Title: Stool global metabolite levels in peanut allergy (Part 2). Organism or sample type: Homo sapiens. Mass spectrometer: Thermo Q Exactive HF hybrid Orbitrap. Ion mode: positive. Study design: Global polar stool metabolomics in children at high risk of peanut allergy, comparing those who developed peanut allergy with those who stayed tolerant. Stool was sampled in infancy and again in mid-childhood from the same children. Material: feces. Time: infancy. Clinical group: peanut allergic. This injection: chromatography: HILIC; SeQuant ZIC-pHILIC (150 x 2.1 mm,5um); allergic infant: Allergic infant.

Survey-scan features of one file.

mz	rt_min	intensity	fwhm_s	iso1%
668.2635	14.10	2.4e5	23	25
337.1705	14.10	1.1e5	23	19
265.1954	14.12	1.2e5	16	-
513.1997	14.14	3.9e5	14	24
367.1419	14.14	2.7e5	16	15
676.2690	14.14	2.2e5	17	27
698.2509	14.14	2.0e5	16	27
132.1387	14.14	1.2e5	13	-
282.0649	14.14	1.1e5	18	-
730.2384	14.17	3.3e5	32	30
658.2568	14.17	2.3e5	17	31
86.0971	14.19	2.5e5	9	5
693.2931	14.19	2.2e5	16	29
764.7895	14.19	9.9e4	26	-
546.2037	14.21	4.7e5	17	-
367.1436	14.21	2.6e5	25	-
676.2661	14.21	1.9e5	21	32
716.2490	14.21	1.8e5	55	16
698.2469	14.21	1.6e5	21	35
764.2899	14.25	1.7e5	21	-
756.2791	14.25	1.0e5	8	33
205.1186	14.27	7.1e5	13	5
291.0824	14.32	2.2e5	13	12
772.8002	14.34	1.1e5	29	73
292.1035	14.36	1.2e5	20	13
755.7758	14.38	2.4e5	34	71
292.1018	14.38	1.2e5	17	13
234.1088	14.41	7.6e5	17	4
132.1022	14.41	4.8e5	96	-
171.1495	14.41	1.7e5	187	-
148.0972	14.41	1.5e5	68	7
144.9826	14.43	3.6e5	130	-
97.9920	14.43	1.7e5	56	-
365.1062	14.47	3.0e5	9	-
86.0971	14.52	2.6e5	30	-
163.1332	14.54	4.2e5	187	-
152.1285	14.54	4.2e5	128	-
180.1598	14.54	1.5e5	133	5
128.1075	14.54	1.2e5	17	-
440.1057	14.58	2.0e5	33	15
226.1551	14.60	2.9e5	25	10
440.1079	14.60	2.2e5	13	14
361.1522	14.60	1.3e5	18	20
97.9919	14.63	1.2e5	12	-
191.1029	14.63	1.2e5	16	-
845.8295	14.65	1.1e5	22	55
354.2860	14.71	1.6e5	65	-
567.7178	14.76	1.3e5	9	36
248.0764	14.78	1.4e5	16	8
528.1938	14.82	1.8e5	14	-
567.7219	14.82	1.1e5	20	66
836.3026	14.87	1.2e5	21	36
528.1905	14.89	2.2e5	29	-
354.2846	14.89	1.7e5	34	20
96.0450	14.89	1.3e5	26	-
144.0659	14.89	1.1e5	32	-
871.8412	14.91	1.9e5	17	-
674.2530	14.91	1.2e5	15	-
168.0657	14.94	1.5e5	30	-
295.1136	14.94	1.3e5	23	-
674.2502	14.94	1.3e5	26	30
186.0764	14.96	3.3e5	30	12
126.0552	14.96	1.1e5	26	-
236.1840	14.98	3.7e5	122	-
146.1372	14.98	2.9e5	24	-
354.2859	14.98	1.8e5	18	-
871.8454	14.98	1.4e5	8	-
529.1975	15.07	1.8e5	31	37
529.2015	15.09	1.4e5	15	47
297.0569	15.16	4.2e5	15	14
148.0971	15.16	1.9e5	52	-
180.0448	15.21	2.9e5	28	-
256.0301	15.21	1.2e5	18	16
171.1131	15.27	5.7e5	166	-
86.0971	15.27	2.9e5	28	4
658.2538	15.27	1.1e5	33	22
103.1237	15.34	2.3e5	28	-
260.1968	15.36	7.5e5	15	7
104.1266	15.36	1.5e5	7	-
89.0716	15.36	1.4e5	25	-
199.0216	15.36	1.4e5	12	-
104.0881	15.38	1.9e5	8	-
104.1265	15.41	2.7e5	6	-
104.1267	15.45	3.9e5	7	-
105.1045	15.45	1.1e5	6	-
104.0879	15.47	4.9e5	8	6
92.0712	15.49	5.5e5	27	-
104.0892	15.49	4.8e5	6	6
537.2000	15.49	1.1e5	13	-
104.0884	15.54	5.6e5	5	-
632.2079	15.54	2.2e5	16	55
632.7077	15.56	1.3e5	17	-
86.0970	15.58	2.4e5	13	-
144.9825	15.58	2.4e5	10	-
621.2147	15.58	1.3e5	20	-
234.0780	15.58	1.1e5	27	-
206.1512	15.58	1.1e5	11	-
711.7647	15.58	9.9e4	19	-
610.2295	15.60	3.6e5	26	-
104.1189	15.60	1.6e5	21	-
104.0691	15.60	1.3e5	7	-
611.2468	15.60	1.2e5	5	-
148.0973	15.60	1.1e5	9	-
104.1180	15.64	3.0e5	18	-
131.1449	15.64	1.0e5	19	-
132.1023	15.66	3.1e5	5	-
250.1659	15.66	2.3e5	19	7
618.7388	15.68	5.1e5	25	53
103.8553	15.68	2.4e5	5	-
104.3607	15.68	2.1e5	6	-
610.7460	15.68	2.1e5	9	52
250.1639	15.68	1.8e5	24	9
877.3309	15.68	1.6e5	17	34
103.1240	15.68	1.4e5	13	-
72.0815	15.68	1.0e5	10	-
206.1520	15.70	2.8e5	22	27
131.0907	15.72	1.2e5	18	-
105.1046	15.74	5.5e5	21	-
706.2376	15.74	1.1e5	38	-
104.0896	15.78	2.8e5	7	-
103.8557	15.78	2.0e5	7	-
104.3601	15.78	1.6e5	7	-
694.2434	15.78	1.5e5	26	-
720.2770	15.78	1.2e5	19	-
537.1961	15.81	2.3e5	25	44
692.7721	15.84	2.4e5	22	14
104.1267	15.84	1.9e5	9	-
619.2449	15.84	1.5e5	12	-
234.0764	15.84	1.0e5	58	-
610.2256	15.86	6.4e5	25	39
702.2257	15.86	1.1e5	21	39
104.1262	15.89	6.1e5	8	-
705.7384	15.91	2.8e5	20	-
366.1397	15.94	7.5e5	39	-
701.2885	15.96	3.8e5	22	-
702.7591	15.96	1.3e5	25	39
705.2376	16.00	4.8e5	41	-
144.9826	16.00	2.0e5	22	-
138.0553	16.00	9.8e4	25	-
513.2029	16.03	2.4e5	13	-
238.1553	16.07	3.5e5	21	10
104.1273	16.09	1.8e5	4	-
705.7396	16.11	2.8e5	22	-
706.2437	16.11	1.1e5	40	-
702.7600	16.13	1.2e5	13	57
204.0871	16.17	2.5e5	53	-
83.0611	16.35	5.4e5	374	3
266.1224	16.35	1.2e5	42	-
874.3346	16.41	2.7e5	23	80
366.1391	16.41	2.5e5	22	-
238.1550	16.41	1.2e5	22	-
882.8489	16.43	3.3e5	23	65
236.1844	16.43	2.6e5	60	-
887.8041	16.45	3.8e5	22	72
266.1243	16.45	1.5e5	29	9
164.0922	16.49	1.1e5	63	-
87.0446	16.49	1.1e5	6	-
171.1131	16.58	5.8e5	95	-
213.0987	16.58	3.3e5	94	-
236.1841	16.62	2.9e5	62	-
105.0428	16.64	1.3e5	71	-
205.1551	16.73	2.1e5	18	-
960.8325	16.73	1.3e5	29	88
90.0920	16.75	3.6e5	40	-
955.8771	16.77	1.4e5	26	87
132.1023	16.84	5.5e5	202	3
298.1862	16.93	9.9e4	27	14
137.9843	17.01	1.9e5	31	-
180.1598	17.01	1.6e5	84	-
512.1999	17.01	1.4e5	14	-
121.0653	17.04	5.7e5	42	3
138.0916	17.06	6.6e5	42	4
266.1590	17.08	1.4e5	8	-
164.1286	17.15	1.0e5	21	-
137.9843	17.17	1.7e5	10	7
137.9843	17.28	2.2e5	19	-
179.1288	17.28	1.0e5	23	-
122.0068	17.30	1.4e5	66	-
214.0911	17.32	1.5e5	129	6
322.0755	17.38	1.3e5	15	10
167.1183	17.40	2.6e5	26	-
322.0782	17.40	1.0e5	15	13
74.0608	17.42	2.1e5	94	-
266.1603	17.58	1.4e5	9	-
115.0871	17.62	6.4e5	22	3
70.0659	17.62	1.1e5	14	-
137.9842	17.64	2.2e5	10	-
191.1395	17.64	1.6e5	13	8
185.1402	17.66	1.6e5	23	7
103.0872	17.68	2.7e5	22	-
86.0607	17.70	2.8e5	31	-
213.0988	17.87	2.7e5	52	-
169.0976	18.05	1.1e5	114	-
166.0649	18.24	1.2e5	180	-
189.1351	18.29	1.5e5	21	-
319.1614	18.33	6.7e5	26	6
137.9842	18.33	2.9e5	83	4
252.1344	18.40	2.3e5	19	9
141.0513	18.40	1.0e5	146	-
120.9727	18.42	1.6e5	56	-
252.1350	18.50	1.3e5	11	-
88.0764	18.55	1.6e5	223	-
92.0713	18.57	1.1e5	91	-
122.0068	18.70	2.1e5	82	-
120.9728	18.79	1.6e5	35	9
186.9445	18.79	1.5e5	83	-
202.9220	18.81	1.2e5	69	-
95.0611	18.85	1.3e5	36	-
168.9465	18.87	2.1e5	91	-
104.1075	18.96	5.5e5	5	-
236.1841	19.00	3.4e5	101	-
74.0608	19.00	2.3e5	92	-
125.0383	19.09	1.0e5	23	-
246.1822	19.13	1.3e5	9	-
147.0800	19.13	1.2e5	6	-
99.0924	19.18	1.4e5	9	-
147.0803	19.20	2.3e5	5	-
256.1015	19.20	1.9e5	21	12
214.0909	19.20	1.2e5	18	-
358.2014	19.22	3.9e5	27	12
213.0986	19.22	3.5e5	37	7
167.0819	19.22	2.6e5	29	8
147.1452	19.24	2.9e5	12	6
191.0770	19.26	5.7e5	24	6
236.1837	19.30	2.3e5	24	9
358.1992	19.32	3.7e5	24	13
115.0870	19.32	2.8e5	27	-
74.0608	19.32	2.4e5	19	-
148.1103	19.32	2.3e5	23	-
129.1026	19.32	1.7e5	19	-
214.0914	19.32	1.3e5	20	13
152.1109	19.32	9.9e4	30	-
147.0808	19.39	2.6e5	6	8
137.1037	19.39	2.3e5	19	-
147.1459	19.43	1.9e5	5	-
132.1024	19.45	3.7e5	13	-
171.1495	19.45	2.5e5	211	7
147.1455	19.47	2.0e5	15	-
86.0607	19.51	1.4e5	8	-
100.0763	19.55	3.8e5	233	-
87.0447	19.55	3.8e5	5	-
120.0659	19.55	1.9e5	5	-
164.0923	19.55	1.4e5	8	-
203.0525	19.55	1.2e5	6	-
147.1444	19.55	9.9e4	9	-
99.0923	19.66	1.2e5	29	-
120.9727	19.66	1.1e5	14	-
128.0710	19.68	2.5e5	29	-
102.0919	19.70	3.0e5	26	-
236.1840	19.73	3.0e5	40	-
74.0608	19.79	2.2e5	148	-
202.9218	19.81	1.2e5	15	-
122.0068	19.88	2.3e5	36	-
97.9920	19.90	5.2e5	254	-
120.9727	19.90	1.7e5	37	-
162.9294	19.90	1.1e5	33	-
137.9842	19.92	3.1e5	32	4
234.0770	19.96	1.5e5	38	-
202.9218	20.01	1.4e5	18	-
101.1160	20.03	1.8e5	52	-
175.1606	20.09	2.5e5	5	-
88.0763	20.09	1.2e5	6	-
175.0769	20.11	2.9e5	10	-
236.1839	20.11	2.5e5	21	-
137.9842	20.11	2.3e5	18	-
169.0974	20.11	1.1e5	30	-
104.1075	20.19	4.2e5	7	-
86.0606	20.19	1.7e5	5	-
87.0447	20.19	1.0e5	5	-
175.0774	20.21	4.7e5	9	-
213.0986	20.25	2.2e5	28	-
386.2048	20.25	2.0e5	24	-
349.2319	20.25	1.8e5	18	-
214.0911	20.25	1.2e5	13	-
175.1616	20.28	4.9e5	7	-
70.0659	20.30	9.8e4	21	-
219.0831	20.32	2.2e5	16	-
219.1090	20.34	6.3e5	19	6
255.0975	20.34	5.6e5	22	9
116.0711	20.34	4.2e5	22	-
213.0986	20.34	2.2e5	19	15
349.2289	20.34	2.0e5	16	17
104.1076	20.34	1.8e5	9	-
386.2084	20.34	1.7e5	21	18
158.0928	20.34	1.4e5	29	-
184.1241	20.36	2.9e5	27	-
180.1596	20.36	2.3e5	77	-
182.0240	20.36	1.1e5	65	-
236.1840	20.38	2.5e5	26	14
123.0558	20.38	1.6e5	36	-
214.0908	20.38	1.5e5	25	-
174.5694	20.38	1.0e5	13	-
166.0648	20.40	1.3e5	60	-
184.1305	20.40	1.0e5	19	-
122.0068	20.42	1.3e5	15	-
175.1617	20.46	4.0e5	15	-
127.0982	20.46	2.6e5	8	-
147.1132	20.46	1.7e5	44	-
255.0980	20.48	4.2e5	14	-
213.0988	20.48	1.9e5	31	-
219.0829	20.48	1.4e5	9	-
202.9217	20.48	1.0e5	34	-
175.0776	20.52	4.1e5	15	-
127.0983	20.54	4.5e5	5	-
118.0867	20.54	2.8e5	7	-
163.1332	20.56	5.8e5	710	6
120.9729	20.56	1.2e5	10	-
219.1094	20.58	1.7e5	6	-
70.0660	20.60	1.2e5	34	-
165.0681	20.62	1.1e5	36	-
236.1842	20.64	2.5e5	19	-
180.0446	20.66	4.1e5	81	4
162.9295	20.75	1.0e5	6	-
166.0649	20.77	1.2e5	106	-
120.9727	20.79	1.8e5	24	-
127.0982	20.81	7.9e5	31	2
122.0068	20.88	2.1e5	23	-
189.1349	20.96	1.1e5	23	-
213.0989	21.20	1.3e5	21	-
132.1023	21.35	4.3e5	436	-
141.0513	21.37	1.1e5	54	-
125.0384	21.54	1.0e5	6	-
234.0776	21.59	1.2e5	23	6
146.9807	21.61	3.1e5	460	-
213.0988	21.61	1.7e5	31	-
234.0774	21.63	1.3e5	19	6
234.0772	22.04	1.5e5	42	6
162.9296	22.15	1.4e5	91	-
125.0384	22.46	1.0e5	55	-
120.9728	22.52	2.5e5	136	6
234.0776	22.57	1.4e5	46	7
141.0513	22.59	1.2e5	120	-
137.9842	22.82	3.9e5	398	4
234.0776	22.82	1.4e5	26	-
116.0711	22.87	1.7e5	108	-
162.9296	22.97	1.3e5	180	-
234.0772	23.02	1.3e5	35	-
74.0609	23.45	1.9e5	99	-
130.0980	23.54	1.3e5	43	-
234.0776	23.56	2.2e5	14	-
166.0649	23.56	1.1e5	233	-
86.0608	23.56	1.1e5	5	-
74.0609	23.69	1.9e5	103	-
120.9728	23.78	2.5e5	130	6
171.1495	23.80	3.8e5	439	-
234.0776	23.82	1.3e5	26	-
157.1704	23.84	2.8e5	91	5
141.0513	24.01	1.2e5	162	-
122.0068	24.08	2.7e5	256	-
202.9220	24.08	2.2e5	274	-
234.0775	24.31	1.3e5	25	-
234.0775	24.62	1.5e5	29	-
143.0401	24.64	1.3e5	118	-
213.0988	24.77	1.8e5	250	-
234.0777	24.92	1.4e5	17	-
186.9446	25.07	2.0e5	299	8
104.0824	25.07	2.0e5	28	-
146.9807	25.09	2.3e5	183	-
234.0775	25.09	1.4e5	17	-
143.0401	25.14	1.3e5	20	-
234.0776	25.24	1.6e5	14	-
166.0467	25.24	9.9e4	89	-
143.0400	25.43	1.2e5	16	-
234.9171	25.43	1.1e5	27	-
234.9185	25.75	1.3e5	42	-
74.0608	25.84	1.7e5	62	-
234.0775	25.86	1.6e5	37	-
234.9181	25.86	1.4e5	10	-
180.1598	26.14	1.6e5	136	-
274.9371	26.29	1.2e5	27	-
105.0429	26.31	4.4e5	31	-
296.9169	26.33	1.3e5	44	-
96.9580	26.33	1.1e5	122	-
234.9182	26.35	3.4e5	36	-
122.0068	26.35	2.3e5	128	-
116.0823	26.35	1.3e5	37	-
234.0775	26.38	2.4e5	51	6
296.9193	26.38	1.1e5	44	-
274.9349	26.38	1.0e5	32	-
234.9183	26.67	1.3e5	12	-
143.0401	26.69	1.6e5	28	-
87.1005	26.84	1.6e5	194	-
234.0775	26.95	1.7e5	15	7
202.9220	26.97	1.7e5	43	-
74.0608	26.97	1.6e5	146	-
119.0401	26.99	1.8e5	61	-
104.1269	26.99	1.7e5	187	-
162.9296	26.99	9.8e4	5	-
143.0400	27.08	1.9e5	46	-
234.0776	27.08	1.6e5	16	6
141.0513	27.08	1.1e5	69	10
213.0988	27.10	1.8e5	69	-
120.9728	27.17	1.1e5	12	-
86.9093	27.32	2.5e5	18	-
184.9205	27.32	1.6e5	10	-
84.9120	27.34	6.3e5	24	-
200.8944	27.45	1.3e5	18	-
175.1195	27.61	6.1e5	6	-
122.9460	27.61	2.1e5	39	-
116.0711	27.61	2.1e5	6	-
